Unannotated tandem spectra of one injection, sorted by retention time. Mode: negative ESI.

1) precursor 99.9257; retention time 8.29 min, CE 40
99.9258:100
89.8343:2
52.7220:2
60.9784:2
60.6957:2
50.3968:2

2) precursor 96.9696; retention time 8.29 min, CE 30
78.9591:100
96.9697:69
50.9240:5

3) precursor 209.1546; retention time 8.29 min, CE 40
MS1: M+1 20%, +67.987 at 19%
203.0870:100
202.0788:94
209.1551:34
201.0718:26
134.8953:5
202.9789:5
114.9594:4

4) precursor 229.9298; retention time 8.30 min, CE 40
203.0872:100
202.0788:94
201.0716:28
129.0244:3

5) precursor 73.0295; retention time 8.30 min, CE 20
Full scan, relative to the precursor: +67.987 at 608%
61.3989:100
66.4427:93

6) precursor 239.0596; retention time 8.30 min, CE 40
223.0284:100
202.0788:88
203.0866:83
201.0714:27
59.0138:25
116.9286:17
115.9210:9
194.9067:8
91.0224:8
74.9910:8
149.0104:5
118.9263:4
61.9887:4
223.0568:3
117.9285:3
135.9655:2
56.0491:2
142.9256:2
134.0490:2

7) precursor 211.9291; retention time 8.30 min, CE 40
202.0788:100
203.0867:98
201.0716:39
167.9282:33
185.9399:24
59.0139:18
169.9090:15
187.9191:13
152.9165:13
64.9704:13
108.9265:9
63.9626:8
141.0025:7
202.9788:3
99.9264:3
63.0139:3

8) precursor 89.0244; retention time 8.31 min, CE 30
89.0244:100
54.2309:5
56.8439:4

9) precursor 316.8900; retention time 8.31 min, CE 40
202.0788:100
203.0868:90
116.9286:46
201.0711:31
229.1595:13
194.9064:13
59.0139:9
202.9792:3
219.0818:3
298.8816:3
208.9123:3

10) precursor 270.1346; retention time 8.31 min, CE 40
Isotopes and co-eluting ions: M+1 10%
202.0788:100
203.0869:97
201.0717:34
270.1347:6
202.1029:5
203.0525:3

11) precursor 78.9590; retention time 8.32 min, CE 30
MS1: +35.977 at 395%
78.9591:100
57.6666:5
50.0958:5
51.4973:4

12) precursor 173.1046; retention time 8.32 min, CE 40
154.9476:100
76.9704:8
131.0824:7

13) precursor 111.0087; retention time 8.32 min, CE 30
111.0202:100
111.0312:45
111.0103:28

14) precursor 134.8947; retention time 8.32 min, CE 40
134.8948:100
99.9259:4
66.0098:1

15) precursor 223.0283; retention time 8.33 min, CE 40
202.0788:100
203.0866:98
201.0713:32
74.9908:6
207.9981:5
150.0100:4
202.1028:4
203.0511:4
194.8970:3
191.2034:2

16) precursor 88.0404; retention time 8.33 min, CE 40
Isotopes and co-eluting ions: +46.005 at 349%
88.0405:100
58.9407:12
71.1100:12
63.5771:12
80.9911:11

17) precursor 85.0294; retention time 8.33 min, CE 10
84.9907:100
85.0043:71
84.9511:17
85.0296:11

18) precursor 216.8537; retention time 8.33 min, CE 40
199.8512:100
116.9287:74
216.8539:66
202.0788:51
203.0873:43
59.0139:32
201.0719:19
174.9923:9
199.8267:2
99.9259:2

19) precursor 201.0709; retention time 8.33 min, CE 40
59.0139:100
201.0717:47
78.9593:6
65.0435:4

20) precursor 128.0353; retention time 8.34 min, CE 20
128.0354:100
99.9946:8
97.9745:4

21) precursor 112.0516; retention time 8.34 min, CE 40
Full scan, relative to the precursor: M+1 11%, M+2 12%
97.9314:100
95.9049:16
55.7077:15
68.0041:15
72.1272:15

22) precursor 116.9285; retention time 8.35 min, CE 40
100.9260:100
90.0099:13
66.0100:2

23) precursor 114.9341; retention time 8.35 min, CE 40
114.9342:100
97.9314:21
99.9260:2
84.9388:1
86.9541:1
59.0191:1

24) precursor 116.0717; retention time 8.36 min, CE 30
99.9257:100
116.0719:32
98.8978:3

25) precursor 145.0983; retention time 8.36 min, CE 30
145.0981:100
66.0098:57

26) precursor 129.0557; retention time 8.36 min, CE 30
129.0568:100
64.3271:65

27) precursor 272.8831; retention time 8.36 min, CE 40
116.9286:100
202.0788:45
203.0867:43
272.8839:22
201.0712:15
254.8719:4
202.1030:3
236.8618:3
168.9270:2

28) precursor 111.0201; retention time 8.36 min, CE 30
111.0203:100
111.0001:31
111.0295:25
111.1067:19
111.0113:19

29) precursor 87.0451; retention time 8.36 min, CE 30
87.0451:100
64.5685:17
68.9815:16
67.6788:15

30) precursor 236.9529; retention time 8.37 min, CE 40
116.9286:100
59.0139:77
202.0788:24
203.0871:22
201.0709:8
60.0174:5
177.9579:5
162.9164:4
133.9685:4
194.9825:4
99.9263:3
177.9036:3
100.9338:3

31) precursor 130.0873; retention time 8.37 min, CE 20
130.0875:100
70.5625:3

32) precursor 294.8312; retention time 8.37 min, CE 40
202.0788:100
203.0871:93
276.8206:68
201.0714:41
116.9283:20
259.8169:18
294.8326:16
176.8953:10
194.9071:7
238.2472:5
168.9220:4
52.0011:4
290.0919:4
81.9214:4

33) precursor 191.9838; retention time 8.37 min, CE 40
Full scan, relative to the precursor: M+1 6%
59.0138:100
132.9694:14
174.9008:13
103.8700:12

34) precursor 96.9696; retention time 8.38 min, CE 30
78.9591:100
96.9696:64

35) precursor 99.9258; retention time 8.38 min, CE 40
99.9258:100
50.9929:3
67.4409:2
55.9873:2
53.6519:2

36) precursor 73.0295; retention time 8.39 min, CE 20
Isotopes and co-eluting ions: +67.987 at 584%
61.2306:100
53.5823:99
56.3907:83

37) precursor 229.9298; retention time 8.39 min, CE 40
202.0788:100
203.0872:94
201.0718:32
202.9791:3

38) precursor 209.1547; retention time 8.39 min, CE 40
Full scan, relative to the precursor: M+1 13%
202.0788:100
203.0871:87
201.0712:38
209.1555:29
99.9257:7
134.8951:6
78.9374:4
72.9250:3

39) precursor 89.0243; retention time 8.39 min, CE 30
89.0244:100
63.4593:5
63.8540:5
58.8039:5

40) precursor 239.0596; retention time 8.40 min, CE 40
223.0284:100
203.0869:60
202.0788:58
116.9286:21
59.0140:20
201.0720:18
115.9207:11
91.0219:10
74.9910:8
194.9066:6
118.9270:6
61.9886:5
93.0017:5
149.0095:3
59.0174:3
223.0002:3
85.9447:2
223.0565:2

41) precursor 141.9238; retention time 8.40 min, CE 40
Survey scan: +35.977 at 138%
141.9240:100
99.9258:34
60.0172:33
59.0139:29
60.8915:3
103.1011:3

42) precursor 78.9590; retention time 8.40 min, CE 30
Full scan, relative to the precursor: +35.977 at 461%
78.9590:100
69.4304:6
62.2599:5

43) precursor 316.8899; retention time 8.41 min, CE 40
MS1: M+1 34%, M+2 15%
202.0788:100
203.0871:87
116.9285:74
201.0716:32
194.9061:18
229.1603:15
59.0140:10
176.8958:8
202.0561:7
278.9536:4

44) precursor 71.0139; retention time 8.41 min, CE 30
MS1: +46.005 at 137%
71.0142:100
54.6764:33

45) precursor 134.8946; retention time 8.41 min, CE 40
134.8946:100
99.9258:5
66.0097:2
108.0317:1
93.0205:1

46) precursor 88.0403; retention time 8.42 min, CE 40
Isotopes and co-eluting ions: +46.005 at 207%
88.0406:100
72.7820:12

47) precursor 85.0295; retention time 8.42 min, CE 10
85.0297:100
52.0259:15

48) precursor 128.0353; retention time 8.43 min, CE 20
128.0353:100
99.9942:9
114.9042:4

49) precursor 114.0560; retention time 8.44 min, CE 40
97.9315:100
114.0559:90
91.7719:18

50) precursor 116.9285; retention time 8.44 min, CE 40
100.9259:100
90.0097:14
66.0097:3

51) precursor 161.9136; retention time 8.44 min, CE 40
115.9208:100
161.9139:18
117.9292:9
66.0099:8
50.0036:5
150.1665:4
77.0455:3

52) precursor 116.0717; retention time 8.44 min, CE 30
99.9258:100
116.0718:35

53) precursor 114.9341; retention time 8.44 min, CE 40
114.9341:100
97.9314:23
99.9260:2
86.9546:1
84.9387:1

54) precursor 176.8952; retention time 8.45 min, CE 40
176.8955:100
76.9702:19
116.9289:13
159.8926:13
99.0627:11
117.8632:9
63.9287:9

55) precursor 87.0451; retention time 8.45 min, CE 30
87.0452:100
63.8257:19
83.5016:18
69.0022:18
56.6724:16

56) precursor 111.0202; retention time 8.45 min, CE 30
111.0204:100
68.0256:17

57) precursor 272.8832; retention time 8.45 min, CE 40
116.9285:100
202.0788:54
203.0865:49
272.8828:22
201.0712:12
202.9782:2
107.9339:2

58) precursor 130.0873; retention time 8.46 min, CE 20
130.0873:100
103.2003:3
58.8279:2
60.7474:2

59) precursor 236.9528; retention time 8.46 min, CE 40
116.9287:100
59.0139:83
202.0788:24
203.0872:24
201.0713:9
60.0173:5
162.9168:4
99.9262:4
133.9686:4
177.9592:4
194.9825:3
100.9339:2
89.9783:2
177.9037:2

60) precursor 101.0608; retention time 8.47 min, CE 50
101.0609:100
59.0139:4

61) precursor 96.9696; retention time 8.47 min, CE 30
78.9591:100
96.9695:73

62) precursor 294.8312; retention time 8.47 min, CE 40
202.0788:100
203.0874:95
276.8211:55
201.0716:40
116.9289:21
294.8315:13
259.8179:9
176.8957:8
194.9060:5

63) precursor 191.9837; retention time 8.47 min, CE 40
59.0139:100
185.7588:10
133.8537:10
90.5159:9

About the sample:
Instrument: Thermo Orbitrap Exploris 120
Preparation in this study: Cells extracted with cold 80% methanol, sonicated, dried under nitrogen and reconstituted. HILIC ( Atlantis Premier BEH Z-HILIC) on Orbitrap Exploris 120, negative ESI, m/z 70-1050, MS2 HCD.
Sample: run type: pooled QC; material: Colon; chromatography: HILIC; Atlantis Premier BEH Z-HILIC Column (2.1 × 100 mm, 1.7 μm)
Study: Metabolic Flux Analysis of Glycolysis and the Pentose Phosphate Pathway Using U-¹³C-Glucose Stable Isotope Tracing in WT type and TIGAR-knockout HIEC-6 cells
Repository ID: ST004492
